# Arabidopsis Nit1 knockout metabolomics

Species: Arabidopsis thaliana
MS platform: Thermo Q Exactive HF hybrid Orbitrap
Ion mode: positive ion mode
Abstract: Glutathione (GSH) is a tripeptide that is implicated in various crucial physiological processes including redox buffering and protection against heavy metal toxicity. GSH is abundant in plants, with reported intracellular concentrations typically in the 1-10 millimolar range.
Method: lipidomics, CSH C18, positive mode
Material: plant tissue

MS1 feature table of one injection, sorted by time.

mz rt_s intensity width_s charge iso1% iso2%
359.183 42 5.3e5 2 - - -
387.194 43 7.4e5 2 - - -
244.206 43 9.0e5 2 - - -
428.385 44 1.7e6 2 - - -
363.262 44 1.2e6 2 - - -
343.227 44 9.5e5 3 1 25 -
214.252 44 9.8e5 1 - - -
316.285 44 9.7e5 2 - - -
338.268 44 5.6e5 3 - - -
509.273 45 1.8e6 2 - - -
360.181 45 1.7e6 2 - - -
332.150 45 1.6e6 2 - - -
372.275 45 1.4e6 1 - - -
504.317 45 1.3e6 2 - - -
315.123 45 1.1e6 2 - - -
303.247 45 9.3e5 2 1 16 -
277.180 45 8.9e5 1 - - -
227.201 45 8.1e5 2 - - -
337.105 45 7.4e5 2 - - -
288.254 45 7.2e5 2 - - -
599.410 45 3.9e6 1 1 43 -
348.326 45 2.6e6 2 - - -
378.291 45 1.7e6 1 1 31 -
345.257 45 1.6e6 1 1 21 -
230.248 45 1.1e6 1 - - -
293.211 45 1.1e6 1 - - -
358.296 45 1.0e6 2 - - -
301.217 45 9.5e5 1 - - -
313.238 45 7.9e5 2 - - -
295.227 45 7.3e5 2 1 16 -
360.311 45 6.5e5 2 - - -
295.191 45 6.3e5 1 - - -
332.280 45 6.0e5 3 - - -
283.206 45 5.8e5 1 - - -
330.264 45 5.5e5 6 - - -
149.024 46 3.0e6 11 - - -
213.149 46 2.2e6 2 - - -
181.122 46 1.1e6 2 1 12 -
292.227 46 7.9e5 1 - - -
331.217 49 5.7e5 5 1 25 -
322.238 52 5.8e5 4 1 19 -
221.118 53 7.3e5 4 1 16 -
279.102 53 6.6e5 3 1 20 -
599.410 54 8.2e5 5 1 49 10
244.227 54 2.1e6 4 1 15 -
131.129 54 1.8e6 4 - - -
518.325 54 1.6e6 6 1 28 6
316.285 56 7.5e5 6 1 22 -
327.232 58 1.1e6 4 1 27 -
131.129 59 1.5e6 4 - - -
339.251 59 7.6e5 5 1 20 -
316.228 59 6.2e5 4 1 22 -
200.201 59 1.6e6 3 1 11 -
294.207 59 1.0e6 3 1 20 -
308.256 60 3.6e6 4 1 17 2
268.264 60 3.1e6 4 1 21 1
267.186 61 1.9e6 8 - - -
344.186 62 5.1e6 3 1 24 3
321.110 62 3.7e6 3 1 22 2
299.128 62 3.3e6 2 1 21 -
131.129 62 1.3e6 5 - - -
214.102 62 9.3e5 82 - - -
422.374 62 7.9e5 4 1 31 -
347.128 62 6.8e5 3 1 23 -
316.155 62 5.3e6 3 1 20 3
267.173 63 8.0e5 3 1 13 -
520.340 63 3.4e6 3 1 27 6
367.246 63 6.1e5 3 1 16 -
383.258 65 1.2e6 3 1 25 3
478.293 65 6.2e5 3 1 28 -
131.129 66 1.0e6 5 - - -
271.227 66 1.0e6 6 1 19 -
286.238 66 1.0e6 3 1 16 -
351.100 67 4.0e6 3 1 21 6
599.410 67 2.8e6 9 1 45 12
400.249 67 1.5e6 3 1 29 -
647.262 67 1.3e6 2 1 38 -
318.300 67 2.0e6 3 1 18 -
330.170 67 1.1e6 2 1 17 -
357.181 67 7.4e5 3 - - -
239.070 67 5.9e5 3 - - -
355.225 68 8.7e5 3 1 21 -
214.099 68 6.9e5 6 - - -
520.340 69 4.6e6 3 1 27 5
184.100 69 1.0e6 2 1 10 -
268.194 69 2.6e6 3 - - -
277.216 69 1.9e6 3 1 18 -
295.227 69 1.2e6 3 1 15 -
340.285 69 1.1e6 3 1 24 -
797.446 69 7.2e5 3 1 41 17
466.293 70 1.0e6 3 1 22 -
131.129 70 1.0e6 7 - - -
443.276 71 9.3e5 3 - - -
478.293 71 6.0e5 3 1 34 -
500.371 72 3.4e6 3 1 26 8
437.207 72 7.5e5 2 - - -
819.477 72 6.1e5 2 - - -
299.162 72 1.3e6 2 1 22 -
397.293 72 1.2e6 5 1 15 45
443.290 72 6.7e5 3 - - -
409.274 72 4.0e6 3 1 30 5
317.115 72 1.8e6 3 1 23 -
579.293 72 1.6e6 2 1 41 -
366.264 72 9.8e5 3 1 21 -
357.300 72 6.3e5 5 1 30 -
674.440 73 1.7e6 4 1 43 11
528.411 73 6.8e5 4 1 28 -
247.227 74 2.5e6 3 1 18 -
396.332 74 1.4e6 3 1 23 -
440.359 74 1.3e6 3 1 30 -
264.254 74 1.2e6 3 1 16 -
484.385 74 9.8e5 4 1 29 -
291.253 74 6.0e5 3 1 18 -
292.285 74 5.8e5 2 - - -
141.001 74 3.0e6 39 - - -
352.306 74 1.3e6 3 1 22 -
308.280 74 1.2e6 3 1 20 -
418.353 76 5.7e6 3 1 23 3
488.275 76 3.8e6 3 1 24 3
390.322 76 3.3e6 3 1 23 3
355.285 76 2.9e6 3 1 20 -
373.295 76 2.6e6 3 1 17 -
510.257 76 1.7e6 2 1 22 -
411.251 76 8.1e5 3 1 20 -
815.457 76 7.9e5 2 1 58 29
502.317 79 1.4e6 3 1 29 7
1044.827 79 1.4e6 4 - - -
530.348 79 1.2e6 3 1 38 9
485.290 79 8.3e5 3 1 34 -
1045.328 79 4.3e6 5 1 20 -
1045.078 79 3.4e6 5 2 107 -
163.133 79 1.4e6 34 - - -
1045.829 80 2.7e6 4 1 7 -
260.238 80 7.9e5 2 1 24 -
1048.832 81 9.0e5 3 2 66 -
163.133 82 1.4e6 4 - - -
272.259 82 1.0e6 3 1 20 -
496.340 83 5.1e6 3 1 27 5
409.274 84 1.5e6 4 1 27 5
418.353 85 1.5e6 2 1 25 -
395.277 85 3.4e6 3 1 23 2
390.322 85 1.4e6 3 1 21 -
454.293 85 8.6e5 3 1 23 -
355.285 85 6.1e5 3 1 26 -
314.269 85 5.3e5 3 - - -
163.133 87 1.4e6 3 - - -
615.246 88 6.1e5 3 1 49 20
367.264 89 3.4e6 3 1 28 4
349.253 89 8.8e5 3 - - -
300.290 90 6.3e5 3 1 20 -
375.322 91 3.3e6 3 1 22 3
228.233 91 1.4e6 3 1 18 -
163.133 91 1.3e6 4 - - -
170.118 91 1.2e6 3 1 12 -
352.246 91 1.2e6 3 1 23 -
172.133 91 7.9e5 3 1 11 -
542.427 91 5.6e5 3 1 27 -
454.374 91 8.2e5 3 1 27 -
498.401 91 6.1e5 3 1 35 -
410.348 92 1.1e6 3 1 23 -
322.295 92 6.4e5 3 1 15 -
522.356 92 5.5e5 3 1 29 -
305.248 92 8.8e5 7 1 20 -
766.532 92 8.7e5 4 1 42 12
366.322 92 8.6e5 3 1 23 -
149.024 93 3.8e6 8 - - -
722.506 93 1.4e6 3 1 40 11
678.481 93 2.2e6 3 1 40 10
293.248 93 1.2e6 3 1 18 -
801.477 93 8.1e5 3 1 42 15
634.453 94 2.7e6 3 1 35 10
510.356 94 4.3e6 3 1 25 5
590.427 94 3.3e6 3 1 29 7
676.456 94 3.2e6 3 1 44 -
546.401 94 3.2e6 3 1 35 8
583.415 94 2.9e6 5 1 47 9
502.374 95 3.2e6 3 1 32 5
458.348 95 2.6e6 4 1 28 5
414.322 95 2.0e6 4 1 26 -
370.296 95 1.8e6 4 1 24 -
242.284 95 1.1e6 3 1 20 -
326.269 95 5.9e5 3 1 22 -
375.251 95 1.1e6 3 1 25 -
784.477 96 6.9e5 3 1 55 -
799.461 96 6.0e5 4 1 44 -
284.331 97 2.4e6 3 1 18 -
344.316 97 8.8e5 6 1 25 -
702.472 97 2.5e6 4 1 38 12
352.246 97 1.9e6 3 1 19 -
321.240 97 6.7e5 6 1 18 -
172.133 98 3.3e6 3 1 8 -
299.258 98 1.7e6 5 1 20 -
188.128 98 1.6e6 3 1 8 -
170.118 98 9.4e5 3 1 11 -
671.273 98 5.7e5 3 1 63 29
149.024 100 4.3e6 6 - - -
163.133 100 1.4e6 31 - - -
314.269 100 8.8e5 3 1 24 -
393.279 100 4.5e6 3 1 29 4
375.268 100 2.3e6 3 1 32 4
427.267 100 1.9e6 7 1 22 4
422.312 100 1.4e6 7 1 28 -
532.400 100 1.1e6 3 1 32 -
560.432 100 6.3e5 3 1 29 -
450.343 100 6.2e5 7 1 36 -
353.269 101 1.7e6 3 1 22 -
391.225 101 6.8e5 3 1 33 -
370.296 101 3.2e6 3 1 26 -
398.327 101 6.8e5 3 1 30 -
660.424 102 2.4e6 3 1 38 9
692.451 102 9.7e5 3 1 38 10
127.586 103 8.7e5 3 - - -
600.326 103 6.6e5 3 1 21 -
590.297 103 6.6e5 3 1 36 30
548.312 103 5.8e5 2 1 26 -
127.589 103 5.8e5 3 - - -
149.024 104 4.6e6 7 - - -
485.290 104 6.4e5 3 1 24 -
530.349 104 8.7e5 4 1 36 -
174.128 105 4.8e6 3 1 12 -
718.467 106 6.2e5 4 1 51 12
424.364 106 5.7e5 4 1 27 -
380.338 107 6.5e5 4 1 21 -
321.240 107 5.3e5 3 - - -
786.493 108 7.3e5 3 1 50 10
674.440 108 5.7e5 7 1 48 -
422.312 108 7.7e5 2 1 29 -
401.284 111 6.7e5 3 1 31 -
375.269 112 5.3e5 6 1 31 -
812.508 112 8.9e5 4 1 56 12
424.364 112 6.5e5 3 1 30 -
149.024 113 4.6e6 7 - - -
523.246 113 2.9e6 2 1 28 7
337.201 113 1.7e6 3 1 21 -
529.328 113 1.7e6 3 - - -
572.396 113 1.2e6 3 1 56 20
336.326 113 1.2e6 5 1 22 -
336.311 113 1.0e6 3 1 21 -
666.435 113 9.8e5 2 1 32 -
380.337 113 9.0e5 3 1 22 -
125.577 113 6.2e5 3 - - -
700.456 113 5.8e5 6 1 33 -
435.290 114 7.9e5 4 1 28 -
149.024 115 5.1e6 3 - - -
415.390 115 1.0e6 5 1 27 -
228.196 115 8.1e5 5 1 16 -
280.264 115 8.0e5 3 1 17 -
392.314 115 6.5e5 5 - - -
141.001 116 3.0e6 13 - - -
770.462 117 7.3e5 3 1 51 11
579.367 117 1.6e6 3 1 39 7
574.411 117 1.5e6 3 1 43 8
602.444 117 1.4e6 3 1 42 11
485.290 119 1.7e6 3 1 32 -
507.272 119 1.6e6 3 1 33 7
285.222 120 8.3e5 6 1 19 -
352.321 120 5.6e5 7 1 26 -
149.024 120 5.0e6 4 - - -
786.493 120 8.2e5 4 1 43 14
439.358 122 7.5e5 3 1 32 -
377.267 122 1.2e6 2 1 25 -
623.408 123 4.7e6 3 - - -
259.206 123 3.7e6 3 1 18 2
599.410 123 1.8e6 5 - - -
617.421 123 1.5e6 5 1 51 21
756.445 123 7.4e5 2 1 50 -
797.446 123 5.4e5 3 1 49 27
704.487 124 3.7e6 4 1 40 12
530.348 125 1.7e6 3 1 35 8
507.272 125 1.1e6 4 1 34 7
502.317 125 7.9e5 3 1 35 -
485.290 125 8.2e5 3 1 34 -
149.024 126 5.1e6 2 - - -
255.232 126 1.5e6 2 1 13 -
479.353 126 8.1e5 2 1 42 -
300.290 126 8.1e5 3 1 20 -
624.411 127 1.8e6 3 - - -
524.372 127 1.6e6 3 1 26 5
537.356 127 7.1e5 3 1 36 -
357.316 127 6.3e5 3 1 31 -
339.305 127 6.0e5 3 1 27 -
646.484 127 5.3e5 3 1 40 -
360.363 128 1.3e6 3 1 25 -
214.102 128 1.0e6 41 - - -
149.024 129 5.6e6 3 - - -
372.311 129 2.6e6 3 1 23 2
355.285 129 1.1e6 3 1 21 -
662.440 130 5.7e6 3 1 35 8
684.422 130 1.6e6 3 1 32 -
565.405 131 5.7e6 2 1 38 10
181.122 131 2.1e6 3 1 10 -
438.380 131 1.0e6 6 1 30 -
706.404 131 9.5e5 3 1 30 -
482.406 131 7.2e5 6 1 27 -
801.477 131 6.1e5 5 1 50 19
394.353 131 1.1e6 6 1 23 -
507.272 132 1.1e6 4 1 30 4
350.327 132 8.9e5 5 1 25 10
485.290 132 8.1e5 4 1 31 -
376.264 133 5.6e5 3 - - -
720.482 133 1.4e6 5 1 38 10
581.400 135 7.9e5 2 1 41 -
650.440 135 6.6e5 5 1 38 8
482.406 136 5.6e5 3 1 29 -
260.238 137 1.1e6 3 1 19 -
623.408 137 3.2e6 3 1 44 11
646.484 137 7.2e5 3 1 52 16
565.405 138 5.5e6 3 1 44 10
256.264 138 5.1e6 3 1 17 -
181.122 138 2.9e6 3 1 10 -
801.477 138 1.3e6 3 1 52 14
427.304 138 8.6e5 2 1 26 -
394.353 138 8.1e5 3 1 24 -
438.380 138 7.8e5 3 1 24 -
350.327 138 5.9e5 3 1 19 -
387.280 138 7.5e5 3 1 41 -
678.436 139 1.3e6 3 1 37 11
507.272 139 6.9e5 4 1 31 -
530.348 139 5.9e5 3 1 28 -
814.524 139 1.4e6 4 1 44 12
448.364 139 1.3e6 2 1 28 -
171.138 139 7.4e5 2 1 12 -
1064.095 139 5.9e5 5 - - -
702.472 140 6.9e5 8 - - -
425.288 140 5.9e5 2 1 24 -
141.001 141 3.3e6 26 - - -
312.363 142 2.4e6 3 1 22 -
563.266 143 9.0e5 4 1 38 10
799.461 143 5.6e5 3 1 54 -
181.122 144 3.6e6 3 1 12 -
424.264 144 2.0e6 3 1 28 5
283.206 144 8.9e5 3 2 43 -
681.367 144 5.9e5 3 1 44 28
150.353 144 5.6e5 3 - - -
599.410 144 1.8e6 5 - - -
617.421 144 1.2e6 6 1 39 11
360.347 144 8.0e5 3 1 25 -
923.616 144 5.3e5 2 2 139 -
772.477 144 2.0e6 3 1 46 11
794.459 144 7.2e5 3 1 55 -
822.491 145 1.1e6 3 1 53 16
497.363 145 1.0e6 3 1 33 -
801.476 146 2.3e6 3 1 52 15
453.356 146 5.6e5 2 1 21 -
1063.845 146 5.8e5 17 2 99 -
415.300 147 1.8e6 3 1 41 7
353.267 147 6.3e5 3 1 21 -
284.332 148 8.4e5 4 1 17 -
313.274 148 6.5e5 3 1 21 -
680.487 149 3.9e6 3 1 39 11
799.462 149 9.0e5 3 1 43 -
282.280 150 7.4e5 3 1 21 -
682.365 150 3.8e6 3 1 40 8
637.306 150 2.6e6 2 1 36 5
659.288 150 9.4e5 3 1 29 -
724.412 150 8.5e5 2 1 38 -
758.461 151 1.4e6 3 1 49 14
513.358 151 1.3e6 3 1 40 -
565.405 151 1.0e6 4 1 46 9
301.141 153 2.2e6 10 - - -
848.506 153 1.0e6 3 - - -
234.222 153 6.8e5 3 1 22 -
270.280 153 9.3e5 3 1 19 -
131.163 153 6.0e5 6 - - -
163.133 154 1.5e6 32 - - -
354.337 154 9.9e5 3 - - -
421.254 154 8.3e5 5 1 22 -
415.237 154 6.3e5 5 1 28 -
683.544 155 3.2e6 3 1 45 11
745.515 155 9.5e5 3 1 44 11
481.368 155 7.8e5 3 1 35 -
802.524 155 7.4e5 3 1 39 -
369.240 155 6.1e5 3 1 24 43
140.068 155 5.9e5 3 - - -
313.274 156 3.2e6 3 1 21 -
239.237 156 6.1e5 3 - - -
706.502 156 5.4e5 4 1 51 -
660.422 156 2.7e6 3 1 41 8
593.276 156 1.4e6 3 1 44 11
682.404 156 8.1e5 4 1 38 -
679.419 157 3.1e6 2 1 40 11
674.464 157 2.3e6 3 1 43 11
141.001 157 3.0e6 13 - - -
285.222 157 7.5e5 4 1 17 -
799.461 158 1.0e6 3 1 50 -
150.353 158 6.6e5 3 - - -
583.415 158 5.8e6 5 1 44 10
806.459 158 2.4e6 2 1 42 10
801.476 158 2.1e6 3 1 47 14
828.441 158 9.8e5 3 1 35 15
696.482 159 1.1e6 3 1 35 8
783.467 161 1.3e6 3 - - -
141.001 161 3.3e6 5 - - -
282.222 162 7.0e5 2 1 19 -
654.435 165 4.9e6 2 1 31 7
676.417 165 1.4e6 2 1 37 -
565.405 165 1.3e6 4 1 56 -
790.524 165 1.2e6 3 1 46 12
698.399 165 7.6e5 2 1 26 -
666.435 165 6.4e5 2 1 31 -
